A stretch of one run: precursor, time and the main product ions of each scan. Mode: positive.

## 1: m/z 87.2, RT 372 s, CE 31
55.1 (100), 57.1 (11), 59.0 (1), 69.2 (62), 87.3 (2)

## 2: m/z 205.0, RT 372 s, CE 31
159.1 (4), 160.0 (5), 161.0 (100), 169.3 (4), 170.1 (15), 172.0 (5), 173.0 (7), 179.1 (26), 186.1 (9), 187.1 (48)

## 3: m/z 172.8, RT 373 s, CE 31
141.0 (100), 158.8 (1)

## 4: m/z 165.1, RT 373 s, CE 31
133.0 (100), 150.8 (1)

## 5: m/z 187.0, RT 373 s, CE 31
141.0 (10), 143.0 (47), 151.1 (10), 154.2 (18), 155.1 (100), 157.1 (11), 159.1 (14), 168.2 (24), 169.1 (80), 170.0 (30)

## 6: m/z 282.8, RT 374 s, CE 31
153.1 (24), 223.0 (21), 225.1 (17), 236.2 (17), 237.1 (36), 239.0 (23), 249.9 (100), 251.0 (78), 263.9 (32), 265.1 (86)

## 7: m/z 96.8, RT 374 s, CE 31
55.2 (100), 69.1 (28), 79.2 (41), 96.7 (5)

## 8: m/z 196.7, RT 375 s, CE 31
150.0 (10), 153.0 (21), 164.0 (66), 165.1 (24), 167.0 (100), 168.1 (13), 169.1 (15), 178.0 (58), 179.1 (56), 183.1 (12)

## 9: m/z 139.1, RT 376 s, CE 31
107.0 (69), 121.0 (100), 125.0 (13), 139.0 (14)

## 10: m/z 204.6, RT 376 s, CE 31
160.0 (10), 161.0 (100), 169.1 (9), 170.1 (17), 171.9 (21), 173.0 (17), 174.9 (9), 179.0 (25), 186.1 (38), 187.1 (66)

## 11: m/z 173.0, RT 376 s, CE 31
140.0 (5), 141.0 (100), 158.9 (1)

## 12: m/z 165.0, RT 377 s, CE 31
118.1 (3), 132.0 (12), 133.0 (100), 134.0 (6), 150.9 (2)

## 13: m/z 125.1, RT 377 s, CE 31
93.1 (10), 107.0 (100), 125.1 (10)

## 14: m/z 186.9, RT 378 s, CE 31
126.1 (14), 140.2 (14), 141.0 (18), 143.0 (43), 153.9 (40), 155.0 (63), 159.0 (13), 168.1 (39), 169.0 (100), 170.1 (28)

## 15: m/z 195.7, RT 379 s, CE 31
164.1 (100)

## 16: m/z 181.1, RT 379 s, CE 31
132.1 (2), 133.1 (50), 134.1 (87), 135.1 (23), 136.1 (2), 148.9 (100), 151.1 (2), 161.0 (2), 162.0 (3), 163.0 (6)

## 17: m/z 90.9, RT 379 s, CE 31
58.4 (22), 59.1 (6), 62.0 (68), 71.2 (7), 72.2 (93), 73.1 (100), 74.2 (15), 91.2 (7)

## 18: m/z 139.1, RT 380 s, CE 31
83.1 (2), 93.2 (2), 95.1 (2), 96.1 (1), 107.0 (53), 110.2 (1), 121.1 (100), 122.1 (1), 125.0 (11), 139.0 (11)

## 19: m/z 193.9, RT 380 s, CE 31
135.1 (12), 147.0 (37), 149.1 (100), 161.0 (80), 162.0 (83), 165.0 (39), 166.0 (11), 175.1 (50), 176.1 (14), 178.7 (12)

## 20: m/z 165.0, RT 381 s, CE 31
118.1 (7), 119.0 (1), 132.0 (34), 133.0 (100), 134.0 (18), 135.0 (1), 149.9 (2), 150.8 (2)

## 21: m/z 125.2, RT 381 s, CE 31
93.0 (11), 97.2 (1), 107.1 (100), 125.1 (10)

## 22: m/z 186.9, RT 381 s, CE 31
139.9 (5), 141.1 (7), 143.1 (11), 153.9 (100), 155.0 (22), 157.0 (6), 168.1 (10), 169.1 (23), 170.0 (11), 171.9 (7)

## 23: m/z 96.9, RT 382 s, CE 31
55.1 (37), 67.2 (7), 68.0 (6), 69.1 (75), 79.2 (100), 97.2 (3)

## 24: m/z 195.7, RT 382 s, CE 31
164.0 (100), 181.7 (1)

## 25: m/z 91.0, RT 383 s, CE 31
59.0 (7), 61.5 (6), 62.2 (22), 63.0 (4), 72.2 (100), 73.2 (26), 74.1 (8), 77.2 (4), 79.1 (4), 91.2 (4)

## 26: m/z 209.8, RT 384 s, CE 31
139.1 (6), 163.0 (3), 164.0 (6), 167.1 (7), 177.9 (100), 179.2 (2), 179.9 (4), 181.9 (4), 191.0 (4), 192.1 (4)

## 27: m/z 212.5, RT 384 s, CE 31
150.2 (11), 166.1 (7), 167.1 (11), 169.1 (8), 179.9 (81), 181.0 (100), 185.1 (7), 194.3 (15), 195.0 (65), 198.9 (9)

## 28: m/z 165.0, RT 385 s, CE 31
118.1 (7), 132.0 (27), 133.0 (100), 134.0 (16), 135.0 (1), 149.9 (2), 150.9 (1)

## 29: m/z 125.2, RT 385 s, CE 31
93.1 (11), 107.0 (100), 125.0 (11)

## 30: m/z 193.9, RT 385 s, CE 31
135.1 (4), 147.0 (9), 149.1 (21), 150.0 (4), 161.0 (18), 162.0 (100), 165.0 (12), 175.1 (18), 176.0 (5), 179.8 (6)

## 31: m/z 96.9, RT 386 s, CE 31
55.1 (39), 57.3 (9), 67.0 (6), 69.2 (86), 79.1 (100), 81.9 (4)

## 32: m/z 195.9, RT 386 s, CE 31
164.1 (100), 181.6 (1)

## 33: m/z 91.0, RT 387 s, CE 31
58.4 (9), 61.6 (22), 62.3 (6), 63.1 (6), 72.0 (100), 73.1 (64), 74.2 (4), 79.0 (7)

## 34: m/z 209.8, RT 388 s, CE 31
139.1 (5), 163.1 (4), 164.1 (5), 167.1 (5), 177.3 (9), 177.9 (100), 180.0 (4), 182.0 (3), 191.1 (2), 195.7 (2)

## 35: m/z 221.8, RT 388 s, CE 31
163.0 (9), 175.1 (12), 176.0 (12), 178.1 (29), 189.1 (13), 190.0 (100), 191.0 (12), 193.0 (7), 203.1 (17), 204.0 (13)

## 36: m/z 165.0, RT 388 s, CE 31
118.0 (11), 119.0 (1), 132.0 (48), 133.0 (100), 133.9 (28), 135.0 (2), 149.9 (3), 150.9 (2)

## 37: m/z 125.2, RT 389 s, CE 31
93.1 (11), 97.2 (1), 107.0 (100), 125.0 (11)

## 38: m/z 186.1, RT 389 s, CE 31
110.1 (68), 139.1 (26), 141.1 (20), 143.0 (22), 154.0 (37), 157.1 (31), 167.1 (100), 168.1 (35), 169.1 (67), 170.0 (97)

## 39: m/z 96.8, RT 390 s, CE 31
55.2 (9), 68.1 (2), 69.2 (29), 79.1 (100)

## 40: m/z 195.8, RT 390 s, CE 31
164.0 (100)

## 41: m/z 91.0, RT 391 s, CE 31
59.0 (6), 60.2 (4), 62.1 (10), 63.2 (26), 72.2 (83), 73.2 (100), 75.2 (10), 79.0 (4)

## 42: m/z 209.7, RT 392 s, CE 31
139.1 (7), 163.0 (7), 164.0 (7), 167.1 (7), 177.2 (10), 178.0 (100), 179.9 (4), 182.1 (3), 191.1 (4), 195.7 (3)

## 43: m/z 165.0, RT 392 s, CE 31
118.0 (12), 119.0 (1), 132.0 (52), 133.0 (100), 134.0 (30), 135.0 (2), 147.1 (1), 149.9 (3), 151.0 (2)

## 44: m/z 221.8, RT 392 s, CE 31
163.1 (9), 175.0 (10), 176.0 (15), 178.1 (34), 188.9 (9), 190.0 (100), 191.0 (7), 193.1 (6), 203.1 (16), 204.1 (11)

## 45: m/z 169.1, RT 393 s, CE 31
107.2 (5), 123.1 (19), 125.1 (10), 137.0 (46), 140.2 (6), 141.1 (69), 149.0 (5), 150.3 (19), 151.1 (100), 152.2 (10)

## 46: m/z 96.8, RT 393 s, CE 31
55.3 (6), 68.4 (4), 69.2 (13), 77.8 (2), 79.1 (100)

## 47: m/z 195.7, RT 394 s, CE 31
164.0 (100), 181.7 (2)

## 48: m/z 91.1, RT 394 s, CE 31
59.1 (33), 61.1 (11), 62.2 (8), 63.0 (18), 73.2 (100), 79.2 (16)

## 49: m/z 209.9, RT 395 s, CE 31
139.1 (3), 163.2 (3), 164.1 (5), 167.1 (3), 177.9 (100), 180.0 (2), 181.9 (1), 191.1 (2), 195.6 (2)

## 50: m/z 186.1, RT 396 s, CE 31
110.2 (47), 123.1 (14), 139.1 (24), 143.0 (24), 154.0 (23), 157.1 (21), 167.1 (85), 168.3 (37), 169.1 (70), 170.0 (100)

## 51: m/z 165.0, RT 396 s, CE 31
105.0 (1), 118.0 (16), 119.0 (1), 132.0 (65), 133.0 (100), 134.0 (39), 135.0 (3), 147.0 (2), 149.9 (5), 150.9 (2)

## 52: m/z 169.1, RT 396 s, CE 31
107.2 (8), 109.1 (6), 123.1 (24), 125.1 (6), 136.9 (37), 141.1 (61), 149.0 (6), 150.2 (21), 151.1 (100), 152.2 (10)

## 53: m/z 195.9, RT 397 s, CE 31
164.0 (100), 181.7 (1)

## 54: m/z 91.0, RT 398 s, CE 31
59.0 (14), 62.3 (7), 63.2 (15), 72.3 (4), 73.2 (100), 74.1 (11), 79.1 (11)

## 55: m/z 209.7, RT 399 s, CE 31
139.2 (4), 163.0 (6), 164.0 (7), 167.1 (5), 177.9 (100), 180.0 (3), 182.0 (3), 191.0 (3), 192.0 (2), 195.7 (2)

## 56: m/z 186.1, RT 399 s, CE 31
95.0 (13), 110.1 (61), 139.1 (25), 142.8 (23), 154.1 (18), 157.1 (25), 167.1 (100), 168.2 (43), 169.1 (79), 170.0 (90)

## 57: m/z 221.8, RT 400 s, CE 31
119.1 (9), 163.0 (15), 175.0 (17), 176.0 (18), 178.0 (46), 189.1 (12), 189.9 (100), 191.0 (8), 203.1 (21), 204.0 (17)

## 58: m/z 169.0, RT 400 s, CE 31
107.2 (7), 109.1 (6), 123.1 (18), 125.0 (6), 137.0 (24), 140.3 (6), 141.1 (56), 150.1 (15), 151.1 (100), 152.1 (9)

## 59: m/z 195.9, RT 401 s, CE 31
163.9 (100), 181.8 (2)

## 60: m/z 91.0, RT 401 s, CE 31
59.2 (3), 63.2 (8), 72.3 (16), 73.2 (100), 74.9 (1), 79.2 (3)

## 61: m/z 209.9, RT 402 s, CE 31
139.1 (4), 163.0 (3), 164.0 (6), 167.1 (4), 177.9 (100), 180.0 (2), 181.9 (2), 191.1 (2), 192.1 (1), 195.7 (2)

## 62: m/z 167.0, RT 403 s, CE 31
107.2 (7), 120.1 (26), 121.2 (24), 123.0 (20), 125.2 (7), 134.1 (17), 135.0 (100), 139.1 (15), 148.0 (7), 149.1 (54)

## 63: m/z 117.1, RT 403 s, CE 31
59.1 (100), 70.1 (90), 71.1 (9), 72.1 (6), 75.2 (9), 84.2 (6), 85.1 (40), 89.1 (8), 98.1 (10), 99.1 (43)

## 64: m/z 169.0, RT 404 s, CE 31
107.2 (5), 109.2 (5), 123.1 (18), 137.1 (13), 140.3 (6), 141.1 (52), 149.0 (5), 150.2 (16), 151.1 (100), 152.1 (8)

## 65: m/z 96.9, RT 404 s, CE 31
55.2 (3), 69.1 (4), 79.0 (100), 97.1 (1)

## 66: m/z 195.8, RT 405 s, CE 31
163.9 (100), 167.1 (1), 177.0 (2), 178.0 (2), 181.9 (1)

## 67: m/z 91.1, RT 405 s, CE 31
61.2 (3), 63.1 (2), 73.2 (100), 74.2 (4), 75.0 (1), 79.1 (2), 91.0 (1)

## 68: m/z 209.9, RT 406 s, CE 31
139.1 (4), 163.0 (4), 164.0 (6), 167.2 (3), 177.9 (100), 180.0 (2), 181.9 (2), 191.1 (2), 192.0 (2), 195.6 (2)

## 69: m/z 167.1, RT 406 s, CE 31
120.1 (34), 121.1 (31), 123.1 (25), 125.0 (11), 135.0 (100), 138.1 (13), 139.2 (31), 148.2 (13), 149.0 (94), 150.1 (11)

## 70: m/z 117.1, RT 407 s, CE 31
59.0 (100), 70.1 (83), 71.1 (9), 75.1 (8), 84.1 (7), 85.0 (32), 89.2 (8), 98.1 (7), 99.1 (28), 100.1 (5)

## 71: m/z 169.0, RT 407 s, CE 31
107.1 (6), 109.2 (5), 123.1 (15), 137.0 (10), 140.3 (5), 141.1 (57), 149.0 (3), 150.2 (16), 151.1 (100), 152.1 (7)

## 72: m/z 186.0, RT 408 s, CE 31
104.1 (11), 110.1 (37), 139.1 (18), 142.9 (24), 151.1 (11), 157.1 (17), 167.1 (67), 168.2 (21), 169.1 (56), 170.0 (100)

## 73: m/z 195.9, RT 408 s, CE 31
163.9 (100), 167.1 (1), 177.1 (3), 178.0 (4), 181.8 (1)

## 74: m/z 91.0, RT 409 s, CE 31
62.5 (1), 63.1 (2), 73.1 (100), 91.2 (2)

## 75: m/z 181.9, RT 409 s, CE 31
133.2 (51), 134.1 (100), 135.1 (50), 136.2 (6), 140.1 (4), 149.0 (89), 150.0 (9), 162.0 (4), 163.1 (14), 164.0 (19)

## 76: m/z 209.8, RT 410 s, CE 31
139.2 (5), 163.0 (6), 164.0 (7), 167.2 (5), 177.9 (100), 179.9 (2), 182.0 (2), 191.1 (3), 192.1 (2), 195.6 (3)

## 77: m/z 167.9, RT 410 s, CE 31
121.1 (16), 122.1 (7), 123.1 (14), 125.1 (9), 134.9 (25), 139.1 (20), 140.2 (14), 149.1 (52), 150.0 (100), 151.1 (16)

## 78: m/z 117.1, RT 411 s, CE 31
59.1 (100), 70.1 (53), 71.1 (7), 72.2 (5), 75.1 (8), 85.0 (15), 89.1 (4), 98.2 (5), 99.1 (27), 100.2 (4)

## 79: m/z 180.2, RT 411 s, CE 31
132.2 (6), 133.2 (75), 134.1 (100), 135.1 (30), 148.0 (9), 151.0 (27), 152.0 (14), 161.2 (14), 162.0 (37), 163.2 (96)

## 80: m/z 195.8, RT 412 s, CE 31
149.1 (4), 151.1 (2), 152.0 (2), 163.1 (13), 164.0 (100), 167.0 (5), 177.0 (8), 178.0 (9), 179.1 (3), 181.7 (2)

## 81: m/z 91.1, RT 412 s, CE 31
59.1 (8), 72.1 (1), 73.2 (100), 74.1 (1), 91.1 (1)

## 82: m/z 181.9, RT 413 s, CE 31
133.2 (47), 134.1 (100), 135.1 (41), 136.2 (6), 149.0 (39), 150.0 (6), 153.1 (3), 162.0 (4), 163.1 (11), 164.0 (26)

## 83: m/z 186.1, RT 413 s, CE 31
110.2 (30), 120.1 (13), 123.1 (11), 139.1 (14), 142.9 (24), 157.0 (18), 167.1 (64), 168.2 (27), 169.0 (56), 170.0 (100)

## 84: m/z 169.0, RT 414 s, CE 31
107.0 (8), 109.2 (7), 123.2 (18), 137.1 (4), 140.1 (5), 141.1 (67), 149.0 (2), 150.3 (20), 151.1 (100), 152.1 (7)

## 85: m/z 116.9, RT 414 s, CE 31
59.1 (57), 70.1 (100), 71.1 (5), 72.2 (5), 75.2 (8), 84.0 (6), 85.1 (12), 88.2 (8), 98.1 (8), 99.0 (18)

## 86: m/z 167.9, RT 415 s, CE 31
121.1 (21), 122.1 (8), 123.1 (13), 125.1 (11), 135.1 (11), 139.1 (20), 140.2 (14), 149.1 (51), 150.0 (100), 151.2 (14)

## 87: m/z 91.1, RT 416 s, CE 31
63.2 (3), 72.0 (1), 73.2 (100), 91.3 (2)

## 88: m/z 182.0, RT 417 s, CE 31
105.1 (4), 133.1 (53), 134.1 (100), 135.1 (51), 136.2 (5), 140.1 (3), 149.0 (16), 150.1 (3), 163.2 (19), 164.0 (37)

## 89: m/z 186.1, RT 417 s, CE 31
104.1 (11), 110.1 (29), 120.1 (13), 139.1 (16), 143.0 (17), 157.1 (14), 167.1 (62), 168.2 (25), 169.0 (51), 170.0 (100)

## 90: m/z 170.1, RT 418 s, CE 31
107.2 (5), 109.2 (9), 123.1 (15), 124.1 (14), 125.2 (4), 141.1 (83), 142.2 (22), 151.1 (100), 152.1 (50), 153.1 (12)

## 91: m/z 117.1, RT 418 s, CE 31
59.1 (100), 70.1 (38), 71.2 (4), 74.3 (2), 75.1 (5), 85.0 (7), 88.1 (3), 89.1 (4), 98.1 (3), 99.1 (15)

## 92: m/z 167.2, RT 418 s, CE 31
107.2 (11), 120.1 (32), 121.1 (37), 123.2 (19), 125.1 (11), 138.2 (11), 139.1 (36), 148.0 (12), 149.0 (100), 150.2 (11)

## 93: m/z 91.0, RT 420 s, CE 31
59.3 (1), 62.2 (1), 63.1 (2), 72.2 (8), 73.1 (100)

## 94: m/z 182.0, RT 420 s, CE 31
105.1 (3), 133.1 (43), 134.1 (100), 135.1 (42), 136.2 (7), 149.1 (7), 162.0 (4), 163.3 (17), 164.0 (51), 165.0 (3)

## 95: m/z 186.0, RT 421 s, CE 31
95.1 (10), 104.1 (9), 110.1 (25), 120.1 (13), 139.1 (12), 142.9 (22), 167.1 (56), 168.2 (19), 169.0 (42), 170.0 (100)

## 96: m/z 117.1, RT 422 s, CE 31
59.1 (100), 70.1 (28), 71.2 (3), 72.2 (2), 75.0 (4), 84.1 (2), 85.1 (5), 89.2 (3), 98.2 (2), 99.1 (13)

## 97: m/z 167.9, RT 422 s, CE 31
107.2 (8), 121.1 (32), 122.1 (9), 123.1 (19), 125.1 (13), 139.1 (36), 140.2 (22), 149.1 (64), 150.1 (100), 151.1 (19)

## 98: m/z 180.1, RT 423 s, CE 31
132.2 (9), 133.1 (86), 134.1 (76), 135.2 (19), 147.1 (9), 151.0 (77), 152.1 (15), 161.1 (27), 162.1 (65), 163.1 (100)

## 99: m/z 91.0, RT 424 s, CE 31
62.3 (1), 63.2 (1), 72.2 (11), 73.1 (100), 75.2 (1)

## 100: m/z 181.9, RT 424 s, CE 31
133.1 (46), 134.1 (100), 135.1 (42), 136.2 (7), 140.2 (4), 149.1 (6), 152.9 (4), 163.3 (22), 164.0 (62), 164.9 (4)

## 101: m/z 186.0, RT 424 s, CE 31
110.1 (30), 120.0 (13), 123.2 (11), 139.1 (18), 142.9 (21), 157.1 (13), 167.1 (57), 168.3 (26), 169.1 (46), 170.0 (100)

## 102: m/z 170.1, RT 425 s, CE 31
107.1 (7), 109.2 (9), 123.1 (22), 124.1 (12), 127.1 (4), 141.1 (100), 142.1 (27), 151.1 (100), 152.1 (46), 153.1 (11)

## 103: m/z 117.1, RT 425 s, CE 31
59.1 (100), 70.1 (39), 71.2 (4), 72.1 (3), 73.0 (3), 75.2 (5), 85.1 (4), 89.2 (4), 98.2 (3), 99.1 (17)

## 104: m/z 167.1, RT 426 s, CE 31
107.2 (16), 120.1 (34), 121.2 (48), 123.1 (29), 125.1 (15), 138.2 (13), 139.2 (43), 148.1 (16), 149.1 (100), 150.1 (14)

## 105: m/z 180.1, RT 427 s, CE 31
105.1 (5), 132.2 (8), 133.1 (63), 134.1 (80), 135.1 (17), 151.0 (54), 152.0 (9), 161.2 (20), 162.0 (58), 163.2 (100)

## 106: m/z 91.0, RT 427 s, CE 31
62.2 (5), 63.1 (2), 72.1 (17), 73.1 (100), 74.2 (1), 91.2 (2)

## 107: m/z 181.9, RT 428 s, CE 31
133.1 (45), 134.1 (100), 135.1 (42), 136.1 (7), 140.1 (3), 149.1 (3), 162.1 (4), 163.3 (21), 164.0 (72), 165.1 (2)

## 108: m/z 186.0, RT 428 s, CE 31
104.1 (11), 110.2 (31), 120.0 (12), 139.2 (19), 143.1 (17), 157.1 (14), 167.1 (57), 168.2 (20), 169.1 (51), 170.0 (100)

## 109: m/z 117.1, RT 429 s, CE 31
59.1 (100), 70.1 (36), 71.1 (4), 72.2 (3), 75.1 (4), 85.1 (4), 88.2 (2), 89.1 (3), 98.1 (3), 99.1 (15)

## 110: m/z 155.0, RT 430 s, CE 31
93.1 (29), 95.2 (11), 97.2 (7), 108.1 (5), 109.1 (45), 110.1 (17), 113.2 (8), 127.2 (11), 136.0 (64), 137.1 (100)

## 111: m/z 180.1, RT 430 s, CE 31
105.1 (5), 132.2 (8), 133.1 (66), 134.1 (68), 135.1 (17), 151.0 (53), 152.0 (8), 161.0 (17), 162.0 (65), 163.1 (100)

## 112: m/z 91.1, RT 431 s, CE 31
59.1 (1), 72.1 (4), 73.1 (100), 75.1 (2)

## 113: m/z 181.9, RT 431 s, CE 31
123.1 (2), 133.2 (54), 134.1 (100), 135.1 (39), 136.1 (6), 153.1 (2), 154.1 (2), 162.1 (4), 163.2 (18), 163.9 (66)

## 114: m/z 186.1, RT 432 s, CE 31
95.1 (11), 110.0 (30), 120.0 (14), 139.1 (19), 143.0 (13), 157.2 (14), 167.1 (60), 168.3 (30), 169.1 (55), 170.0 (100)

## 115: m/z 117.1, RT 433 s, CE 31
59.1 (100), 70.2 (48), 71.1 (5), 72.2 (4), 75.1 (5), 85.1 (4), 88.1 (4), 89.1 (6), 98.0 (4), 99.1 (17)

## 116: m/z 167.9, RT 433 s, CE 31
107.2 (18), 121.2 (38), 122.2 (18), 123.2 (18), 125.1 (19), 139.0 (43), 140.1 (35), 149.0 (81), 150.0 (100), 151.1 (26)

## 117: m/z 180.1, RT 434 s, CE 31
105.1 (3), 132.1 (5), 133.1 (63), 134.2 (84), 135.2 (21), 151.0 (35), 152.1 (7), 161.3 (21), 162.0 (40), 163.1 (100)

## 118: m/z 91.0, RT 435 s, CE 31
62.2 (4), 72.1 (17), 73.1 (100)

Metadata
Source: Rattus norvegicus
Instrument: Thermo Q Exactive Orbitrap
Study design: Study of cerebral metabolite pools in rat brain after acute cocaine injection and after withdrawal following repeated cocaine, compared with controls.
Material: brain tissue
Method: positive mode, reversed phase C18-PFP
Run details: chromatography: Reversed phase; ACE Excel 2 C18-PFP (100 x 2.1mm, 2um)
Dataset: Cocaine administration and withdrawal
Accession: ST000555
